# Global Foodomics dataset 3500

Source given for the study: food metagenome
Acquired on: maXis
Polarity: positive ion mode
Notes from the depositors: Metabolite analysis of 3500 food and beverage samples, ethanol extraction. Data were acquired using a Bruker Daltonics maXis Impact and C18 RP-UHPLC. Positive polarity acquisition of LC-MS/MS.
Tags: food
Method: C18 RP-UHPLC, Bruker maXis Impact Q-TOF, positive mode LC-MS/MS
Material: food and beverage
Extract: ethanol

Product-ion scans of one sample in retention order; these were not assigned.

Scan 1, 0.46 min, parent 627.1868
Ion m/z	I(rel) (%)
139.038	35
163.039	9
273.044	7
325.089	100
326.095	10
327.097	5
542.006	6
623.039	8
624.033	72
625.035	12

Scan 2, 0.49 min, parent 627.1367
Ion m/z	I(rel) (%)
139.039	18
163.039	10
273.038	5
287.053	7
477.989	5
542.011	10
622.023	6
623.025	6
624.034	100
625.035	13

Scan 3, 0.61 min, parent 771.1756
Ion m/z	I(rel) (%)
139.038	100
140.044	8
151.037	9
163.039	7
169.050	18
181.050	18
247.057	5
289.070	8
307.079	41
308.084	5

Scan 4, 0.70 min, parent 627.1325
Ion m/z	I(rel) (%)
139.039	8
273.039	6
301.035	5
423.066	6
439.075	8
542.013	7
622.028	6
623.035	14
624.034	100
625.037	21

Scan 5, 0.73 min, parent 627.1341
Ion m/z	I(rel) (%)
139.036	8
163.040	7
273.041	9
287.055	10
301.032	7
540.998	6
542.010	14
623.028	12
624.035	100
625.036	14

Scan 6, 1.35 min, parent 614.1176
Ion m/z	I(rel) (%)
139.039	100
140.043	10
163.037	8
169.049	6
181.048	18
223.060	7
289.067	6
307.082	43
308.081	9
449.078	5

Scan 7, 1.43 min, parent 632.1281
Ion m/z	I(rel) (%)
139.038	100
169.048	8
181.049	10
307.080	38
326.053	9
329.064	67
330.065	10
363.039	19
381.048	8
393.050	7

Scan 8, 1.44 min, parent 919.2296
Ion m/z	I(rel) (%)
139.039	76
140.042	7
151.039	9
169.049	9
181.049	13
289.070	8
307.081	100
308.085	19

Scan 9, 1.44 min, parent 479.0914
Ion m/z	I(rel) (%)
139.038	100
140.043	9
225.008	11
239.020	9
243.018	13
345.027	10
363.038	24
364.040	6
381.050	13
393.048	7

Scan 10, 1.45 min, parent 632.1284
Ion m/z	I(rel) (%)
139.039	100
151.038	7
169.050	7
181.049	11
307.081	34
329.062	67
330.066	8
335.060	12
363.040	18
381.048	12

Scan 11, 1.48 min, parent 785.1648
Ion m/z	I(rel) (%)
139.038	100
289.070	14
307.080	53
326.056	28
335.059	39
344.064	36
363.042	34
381.050	16
513.078	21
531.081	28

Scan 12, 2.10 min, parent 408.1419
Ion m/z	I(rel) (%)
166.045	17
175.050	13
194.079	13
204.062	22
217.069	48
223.066	15
232.072	100
241.077	97
287.066	12
320.106	34

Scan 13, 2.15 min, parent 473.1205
Ion m/z	I(rel) (%)
84.960	29
102.973	5
195.088	14
279.040	13
287.064	8
297.048	67
298.050	10
315.061	100
316.064	13

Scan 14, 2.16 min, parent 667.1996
Ion m/z	I(rel) (%)
84.960	7
195.088	4
279.039	15
297.050	80
298.055	9
315.061	100
316.063	13
317.068	4
473.121	4
491.129	4

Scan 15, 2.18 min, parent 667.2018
Ion m/z	I(rel) (%)
84.960	8
195.086	12
279.040	23
297.051	75
298.055	11
315.060	100
316.059	13
473.117	10
622.029	5

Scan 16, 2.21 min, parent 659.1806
Ion m/z	I(rel) (%)
138.067	7
195.088	100
196.089	11
305.031	11
323.051	6
656.089	5

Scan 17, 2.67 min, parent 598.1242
Ion m/z	I(rel) (%)
127.039	37
139.039	82
257.043	34
287.056	50
311.051	31
409.090	45
431.073	35
449.082	100
465.049	31
483.064	39

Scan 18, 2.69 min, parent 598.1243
Ion m/z	I(rel) (%)
127.038	39
139.037	61
257.045	100
275.053	34
287.052	75
299.053	46
311.050	59
409.089	41
449.082	87
465.048	43

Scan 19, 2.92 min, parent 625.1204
Ion m/z	I(rel) (%)
475.992	3
477.989	5
540.007	12
558.017	4
622.029	100
623.032	21

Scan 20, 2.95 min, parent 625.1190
Ion m/z	I(rel) (%)
477.989	5
540.007	12
558.015	4
622.029	100
623.031	22

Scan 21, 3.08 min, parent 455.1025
Ion m/z	I(rel) (%)
139.039	100
151.039	10
163.038	15
165.016	7
179.034	7
205.049	9
233.044	13
333.061	7
347.042	8
348.044	8

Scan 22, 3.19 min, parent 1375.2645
Ion m/z	I(rel) (%)
139.038	100
140.042	7
151.038	22
153.018	7
289.070	38
290.074	6
307.081	10
459.092	36
460.096	10

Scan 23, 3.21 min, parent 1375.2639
Ion m/z	I(rel) (%)
139.038	100
140.042	7
151.039	22
153.017	8
289.070	32
290.073	5
307.081	9
459.092	30
460.095	8

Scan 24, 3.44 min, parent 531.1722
Ion m/z	I(rel) (%)
226.099	4
254.093	4
311.112	100
312.118	28
339.106	7
357.118	15
358.122	4
531.170	3

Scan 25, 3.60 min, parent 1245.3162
Ion m/z	I(rel) (%)
145.049	5
303.050	100
304.053	16
465.103	12

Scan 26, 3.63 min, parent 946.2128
Ion m/z	I(rel) (%)
139.039	100
140.042	6
151.038	18
163.039	3
167.034	26
289.071	18
473.108	5

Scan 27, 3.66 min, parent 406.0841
Ion m/z	I(rel) (%)
98.974	4
197.117	7
201.007	8
219.018	18
237.030	16
303.050	100
304.054	16
325.056	5
377.018	10
395.030	9

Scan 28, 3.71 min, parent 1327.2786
Ion m/z	I(rel) (%)
123.044	100
124.047	6
139.039	14
151.039	21
153.018	10
273.076	32
274.078	6
291.086	18
443.098	36
444.101	10

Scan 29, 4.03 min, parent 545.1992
Ion m/z	I(rel) (%)
139.039	10
163.037	5
313.071	26
337.073	6
343.083	5
367.083	27
385.094	18
403.103	47
543.190	12
545.199	100

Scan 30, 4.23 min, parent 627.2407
Ion m/z	I(rel) (%)
147.045	8
151.037	8
181.051	9
191.070	10
209.081	15
542.017	9
624.034	100
625.037	17
625.227	9
627.244	24

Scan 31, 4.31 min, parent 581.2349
Ion m/z	I(rel) (%)
139.042	8
159.043	12
167.072	5
195.088	35
382.146	7
384.148	5
579.144	4
579.221	74
581.236	100

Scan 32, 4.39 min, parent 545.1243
Ion m/z	I(rel) (%)
147.043	100
148.048	12
219.019	12
237.026	17
347.065	15
365.073	30
366.081	6
383.086	6
491.108	21
543.312	6

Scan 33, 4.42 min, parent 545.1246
Ion m/z	I(rel) (%)
147.043	100
148.048	10
203.049	10
219.018	16
219.105	9
237.027	16
365.074	29
365.269	21
491.108	27
543.314	35

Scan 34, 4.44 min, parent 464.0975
Ion m/z	I(rel) (%)
119.048	20
147.044	100
303.050	15
340.992	7
359.010	15
377.017	44
378.024	8
395.030	45
396.034	9
419.026	9

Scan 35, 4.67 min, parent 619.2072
Ion m/z	I(rel) (%)
331.954	11
351.960	10
393.970	17
413.977	10
415.971	14
455.988	17
475.991	25
477.989	33
540.006	100
558.017	39

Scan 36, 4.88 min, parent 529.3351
Ion m/z	I(rel) (%)
139.044	3
203.054	14
237.148	5
273.186	6
347.228	3
349.272	13
527.322	9
529.335	100

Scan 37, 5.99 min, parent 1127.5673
Ion m/z	I(rel) (%)
141.018	67
163.060	91
211.146	45
401.321	37
407.332	50
419.333	100
437.342	56
489.373	63
507.384	95
508.386	40

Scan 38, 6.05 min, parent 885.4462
Ion m/z	I(rel) (%)
184.073	5
723.392	5
883.425	6
885.446	100

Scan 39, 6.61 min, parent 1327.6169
Ion m/z	I(rel) (%)
299.068	7
343.068	12
625.161	100
626.164	29
627.172	6
721.459	7
1323.637	25
1324.643	28
1325.628	20
1327.614	12

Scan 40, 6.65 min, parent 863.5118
Ion m/z	I(rel) (%)
184.073	21
535.289	7
567.273	3
681.431	3
859.490	6
860.493	12
861.386	3
861.499	84
863.514	100

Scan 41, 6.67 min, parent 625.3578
Ion m/z	I(rel) (%)
393.972	3
475.992	3
477.990	4
540.006	12
558.018	5
622.029	100
623.033	25

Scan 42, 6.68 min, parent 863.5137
Ion m/z	I(rel) (%)
184.072	7
349.197	2
351.213	2
535.288	7
536.296	2
569.295	5
859.483	4
860.489	8
861.499	59
863.516	100

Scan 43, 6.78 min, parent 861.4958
Ion m/z	I(rel) (%)
184.073	21
535.302	4
549.271	5
857.467	5
858.474	6
859.484	100
861.499	89

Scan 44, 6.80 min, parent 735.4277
Ion m/z	I(rel) (%)
184.073	13
441.214	9
535.288	6
536.290	3
735.431	100

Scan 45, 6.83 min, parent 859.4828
Ion m/z	I(rel) (%)
184.073	25
318.222	5
378.245	4
549.268	8
551.278	6
856.465	7
857.465	22
859.483	100

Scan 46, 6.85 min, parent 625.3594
Ion m/z	I(rel) (%)
393.971	4
477.988	5
540.006	12
558.016	5
622.030	100
623.032	25

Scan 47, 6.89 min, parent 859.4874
Ion m/z	I(rel) (%)
145.101	4
184.072	15
291.197	4
535.287	11
536.294	5
551.278	7
857.472	32
859.484	100

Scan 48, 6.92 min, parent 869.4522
Ion m/z	I(rel) (%)
184.072	8
591.224	4
681.344	3
683.456	4
707.405	5
865.554	3
866.516	3
867.445	4
867.511	3
869.454	100

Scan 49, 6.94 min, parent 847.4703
Ion m/z	I(rel) (%)
184.073	100
227.128	23
245.138	24
335.260	27
336.263	10
505.353	11
828.548	9
843.487	8
844.518	8
845.500	21

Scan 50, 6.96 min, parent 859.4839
Ion m/z	I(rel) (%)
184.074	24
329.173	4
535.281	4
547.249	4
551.283	13
567.276	4
857.467	100
859.480	67

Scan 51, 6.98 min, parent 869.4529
Ion m/z	I(rel) (%)
184.075	5
591.231	6
681.350	5
865.522	3
867.458	3
869.452	100

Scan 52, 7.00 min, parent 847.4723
Ion m/z	I(rel) (%)
184.074	100
189.112	7
227.126	17
245.138	22
261.217	7
335.258	22
505.352	14
844.489	14
845.499	49
847.485	8

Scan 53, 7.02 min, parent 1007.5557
Ion m/z	I(rel) (%)
335.256	6
518.325	5
607.435	4
1004.514	3
1005.540	14
1007.558	100

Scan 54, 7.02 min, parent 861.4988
Ion m/z	I(rel) (%)
184.075	17
535.280	3
551.290	4
552.293	4
565.270	4
857.469	14
858.468	49
859.483	77
861.497	100

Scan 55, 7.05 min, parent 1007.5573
Ion m/z	I(rel) (%)
177.130	3
184.071	2
333.248	3
335.259	3
697.347	4
1005.539	9
1007.557	100

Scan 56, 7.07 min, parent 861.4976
Ion m/z	I(rel) (%)
184.075	15
241.140	6
259.151	10
335.258	8
551.289	6
617.407	4
857.479	4
858.468	12
859.481	29
861.497	100

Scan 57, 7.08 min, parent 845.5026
Ion m/z	I(rel) (%)
184.074	85
185.074	6
535.289	8
828.539	5
842.484	8
843.488	40
845.507	100

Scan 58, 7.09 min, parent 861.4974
Ion m/z	I(rel) (%)
184.074	17
349.196	3
551.284	5
567.283	5
857.465	5
858.467	14
859.481	29
861.497	100

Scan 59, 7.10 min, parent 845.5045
Ion m/z	I(rel) (%)
125.000	4
184.074	88
185.077	7
335.259	5
535.288	7
549.264	4
843.487	100
845.502	74

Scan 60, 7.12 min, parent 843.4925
Ion m/z	I(rel) (%)
184.073	47
229.144	3
313.277	4
333.243	3
535.291	6
549.263	7
550.269	3
840.435	4
841.456	5
843.490	100

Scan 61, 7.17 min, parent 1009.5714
Ion m/z	I(rel) (%)
681.340	5
1005.536	13
1006.418	5
1006.539	13
1007.556	57
1009.570	100

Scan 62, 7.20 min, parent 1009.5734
Ion m/z	I(rel) (%)
184.075	3
681.341	4
1005.544	14
1006.542	15
1007.554	72
1009.572	100

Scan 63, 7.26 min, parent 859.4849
Ion m/z	I(rel) (%)
184.072	33
551.288	6
641.446	6
855.443	9
856.458	10
857.465	35
859.483	100

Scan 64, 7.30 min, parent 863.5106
Ion m/z	I(rel) (%)
184.073	24
313.273	10
335.256	10
517.393	9
518.391	8
603.465	8
859.481	17
860.483	25
861.496	54
863.515	100

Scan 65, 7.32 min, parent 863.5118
Ion m/z	I(rel) (%)
184.072	32
239.164	13
335.258	18
517.391	18
518.396	18
603.471	12
859.478	18
860.487	32
861.498	73
863.512	100

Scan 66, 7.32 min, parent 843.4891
Ion m/z	I(rel) (%)
184.073	25
241.147	3
329.170	4
335.256	10
336.262	5
365.234	3
535.287	11
536.291	4
841.473	100
843.486	54

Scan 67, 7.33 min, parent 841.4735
Ion m/z	I(rel) (%)
184.073	32
273.186	3
291.195	5
335.258	12
336.264	4
535.289	9
536.286	3
839.449	4
839.517	4
841.473	100

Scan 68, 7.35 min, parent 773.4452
Ion m/z	I(rel) (%)
184.072	18
479.226	9
535.295	9
609.450	37
610.454	18
611.468	5
771.364	6
771.504	6
773.450	100

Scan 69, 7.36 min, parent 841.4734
Ion m/z	I(rel) (%)
184.073	14
273.185	3
329.171	3
335.257	7
336.256	3
535.288	7
547.251	5
548.255	2
549.261	2
841.473	100

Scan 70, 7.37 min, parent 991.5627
Ion m/z	I(rel) (%)
184.074	2
336.268	3
697.339	4
698.343	3
988.587	4
989.583	5
991.560	100

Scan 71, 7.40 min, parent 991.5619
Ion m/z	I(rel) (%)
184.071	3
335.262	2
486.256	2
697.342	6
987.587	2
989.552	3
991.562	100

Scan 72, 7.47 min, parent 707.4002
Ion m/z	I(rel) (%)
184.075	15
335.255	4
429.170	14
519.295	16
520.297	6
705.396	8
707.397	100

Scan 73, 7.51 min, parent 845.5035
Ion m/z	I(rel) (%)
184.073	7
273.187	3
313.275	6
535.291	5
536.290	2
551.286	4
591.227	5
842.484	3
843.492	12
845.504	100

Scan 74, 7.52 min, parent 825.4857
Ion m/z	I(rel) (%)
184.074	100
189.113	13
227.128	58
228.131	10
245.138	69
246.139	8
313.273	81
314.278	16
483.371	49
484.373	15

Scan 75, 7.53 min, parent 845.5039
Ion m/z	I(rel) (%)
184.072	7
291.194	2
313.275	3
365.235	2
535.291	5
536.283	2
551.282	4
603.458	2
843.488	11
845.503	100

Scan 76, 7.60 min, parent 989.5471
Ion m/z	I(rel) (%)
259.202	5
333.245	7
335.262	12
387.229	7
985.571	17
986.572	13
987.532	14
987.589	18
989.547	100

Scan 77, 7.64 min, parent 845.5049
Ion m/z	I(rel) (%)
184.072	21
227.127	3
313.272	7
365.236	6
533.278	4
535.283	6
551.279	5
842.463	4
843.487	69
845.503	100

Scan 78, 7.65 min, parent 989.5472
Ion m/z	I(rel) (%)
335.261	4
985.571	10
986.581	11
987.589	16
989.549	100

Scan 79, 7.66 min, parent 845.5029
Ion m/z	I(rel) (%)
184.073	23
273.187	8
313.275	17
365.234	7
519.293	9
520.295	5
551.283	5
603.467	5
843.490	91
845.505	100

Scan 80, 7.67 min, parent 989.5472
Ion m/z	I(rel) (%)
184.070	4
985.575	11
986.583	14
987.589	20
989.547	100

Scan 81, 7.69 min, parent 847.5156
Ion m/z	I(rel) (%)
184.072	19
273.182	8
275.202	7
313.273	18
519.298	8
603.459	7
843.490	11
844.492	28
845.503	76
847.520	100

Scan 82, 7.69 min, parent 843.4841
Ion m/z	I(rel) (%)
184.075	27
275.202	5
291.199	5
313.274	14
335.255	5
365.234	12
519.297	9
603.463	11
841.467	17
843.492	100

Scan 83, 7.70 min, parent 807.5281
Ion m/z	I(rel) (%)
184.073	100
185.081	6
275.200	11
335.258	41
336.264	11
609.450	8
627.465	9
628.462	6
776.529	6
804.527	8

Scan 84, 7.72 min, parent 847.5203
Ion m/z	I(rel) (%)
184.071	6
275.201	7
313.274	17
519.294	6
569.294	5
603.463	4
843.486	9
844.490	16
845.503	57
847.520	100

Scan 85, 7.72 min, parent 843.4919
Ion m/z	I(rel) (%)
184.073	21
273.184	14
313.272	18
335.257	10
365.234	6
519.293	23
520.303	6
569.291	11
841.477	14
843.488	100

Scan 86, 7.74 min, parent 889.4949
Ion m/z	I(rel) (%)
353.265	40
507.368	25
547.397	48
579.281	40
625.443	33
627.460	100
628.466	38
643.457	47
645.470	50
853.475	23

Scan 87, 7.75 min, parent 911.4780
Ion m/z	I(rel) (%)
313.275	6
583.256	11
845.514	5
847.523	10
848.515	6
907.482	8
908.457	7
909.461	50
909.574	5
911.475	100

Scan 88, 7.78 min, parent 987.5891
Ion m/z	I(rel) (%)
184.073	3
291.196	3
336.264	5
983.568	6
984.565	6
985.571	46
987.589	100

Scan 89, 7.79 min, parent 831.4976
Ion m/z	I(rel) (%)
184.073	100
185.076	7
313.275	11
413.213	6
507.405	7
508.411	5
587.467	4
651.457	6
814.562	6
828.546	5

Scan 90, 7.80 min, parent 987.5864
Ion m/z	I(rel) (%)
335.250	3
336.262	3
659.369	5
681.348	4
731.350	4
984.559	6
985.573	66
987.585	100

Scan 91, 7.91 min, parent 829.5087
Ion m/z	I(rel) (%)
184.073	30
535.291	12
536.290	4
575.236	3
643.451	2
645.476	4
767.443	2
769.464	3
827.490	2
829.509	100

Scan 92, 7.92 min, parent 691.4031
Ion m/z	I(rel) (%)
184.073	7
413.182	12
519.293	15
520.294	5
691.404	100

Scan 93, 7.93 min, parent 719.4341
Ion m/z	I(rel) (%)
165.127	5
184.074	9
313.276	16
314.277	4
441.205	8
519.290	10
520.299	7
549.482	5
719.435	100

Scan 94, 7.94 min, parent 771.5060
Ion m/z	I(rel) (%)
184.074	4
195.003	13
517.400	3
535.411	4
591.447	6
592.445	5
609.454	100
610.457	45
611.463	11
771.504	23

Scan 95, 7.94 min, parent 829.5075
Ion m/z	I(rel) (%)
184.073	16
185.076	2
313.275	2
335.260	1
535.287	11
536.294	3
645.469	2
769.453	2
827.503	1
829.510	100

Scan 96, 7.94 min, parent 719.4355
Ion m/z	I(rel) (%)
184.074	5
441.208	12
519.294	14
520.295	4
549.485	3
717.449	3
719.436	100

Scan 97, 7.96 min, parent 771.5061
Ion m/z	I(rel) (%)
195.004	7
517.406	8
535.415	5
591.443	7
609.453	100
610.457	50
611.461	10
771.508	23

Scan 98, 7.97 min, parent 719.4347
Ion m/z	I(rel) (%)
184.075	8
441.213	18
442.213	4
519.298	10
533.378	5
549.487	4
717.414	5
719.431	100

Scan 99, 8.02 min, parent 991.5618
Ion m/z	I(rel) (%)
681.358	3
987.585	6
988.563	3
989.541	5
991.566	100

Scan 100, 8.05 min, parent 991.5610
Ion m/z	I(rel) (%)
681.348	4
713.344	4
987.547	2
987.595	4
988.595	4
989.544	5
991.563	100

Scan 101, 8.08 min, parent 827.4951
Ion m/z	I(rel) (%)
184.073	63
273.183	10
275.203	8
313.276	8
335.259	14
535.294	9
647.490	9
771.481	7
825.463	16
827.491	100

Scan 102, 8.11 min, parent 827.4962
Ion m/z	I(rel) (%)
184.073	46
273.187	15
275.202	10
313.272	11
335.258	12
349.240	7
519.293	9
533.272	9
825.463	10
827.492	100

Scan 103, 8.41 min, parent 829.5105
Ion m/z	I(rel) (%)
184.075	26
275.198	10
313.272	14
349.241	8
519.296	29
549.271	13
825.482	24
826.480	86
827.492	100
829.509	95

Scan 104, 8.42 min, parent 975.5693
Ion m/z	I(rel) (%)
353.271	1
644.011	2
681.349	5
682.350	1
697.342	1
973.540	1
975.570	100

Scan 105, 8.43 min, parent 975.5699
Ion m/z	I(rel) (%)
353.270	2
681.350	4
682.344	1
697.345	3
698.341	1
813.504	1
813.529	1
973.555	1
975.570	100

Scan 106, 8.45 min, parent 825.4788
Ion m/z	I(rel) (%)
184.073	11
313.273	3
329.169	4
339.292	5
519.294	12
547.255	8
548.255	3
822.413	4
823.525	5
825.476	100

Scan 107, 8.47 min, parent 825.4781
Ion m/z	I(rel) (%)
184.072	20
313.275	5
329.170	5
335.251	5
547.258	5
822.413	14
823.409	8
825.480	100

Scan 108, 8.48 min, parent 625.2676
Ion m/z	I(rel) (%)
393.975	4
477.990	5
538.258	9
540.008	14
558.017	5
565.246	6
566.250	5
622.030	100
623.034	23
625.267	14

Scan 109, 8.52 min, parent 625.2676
Ion m/z	I(rel) (%)
475.994	3
477.991	5
540.007	12
558.017	5
622.030	100
623.034	25

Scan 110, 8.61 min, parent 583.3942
Ion m/z	I(rel) (%)
583.393	100

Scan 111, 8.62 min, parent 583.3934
Ion m/z	I(rel) (%)
583.393	100

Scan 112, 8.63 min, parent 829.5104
Ion m/z	I(rel) (%)
184.075	14
185.074	2
313.273	3
335.260	2
519.297	9
520.304	3
551.285	8
573.493	4
827.493	11
829.509	100

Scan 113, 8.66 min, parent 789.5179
Ion m/z	I(rel) (%)
184.073	100
185.076	6
261.220	7
275.201	9
335.258	38
336.262	12
529.386	12
530.395	7
569.422	9
609.452	7

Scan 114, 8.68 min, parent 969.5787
Ion m/z	I(rel) (%)
660.366	2
713.331	6
969.577	100

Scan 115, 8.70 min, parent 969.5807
Ion m/z	I(rel) (%)
659.349	3
713.341	4
829.510	2
966.537	3
967.556	3
969.581	100

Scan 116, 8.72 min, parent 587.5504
Ion m/z	I(rel) (%)
529.221	5
532.249	11
587.549	100

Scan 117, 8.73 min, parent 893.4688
Ion m/z	I(rel) (%)
184.072	7
583.257	10
584.252	6
629.484	9
637.243	7
830.516	5
889.514	6
891.522	5
893.470	100

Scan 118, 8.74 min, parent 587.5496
Ion m/z	I(rel) (%)
531.242	18
532.250	17
533.256	20
587.552	100
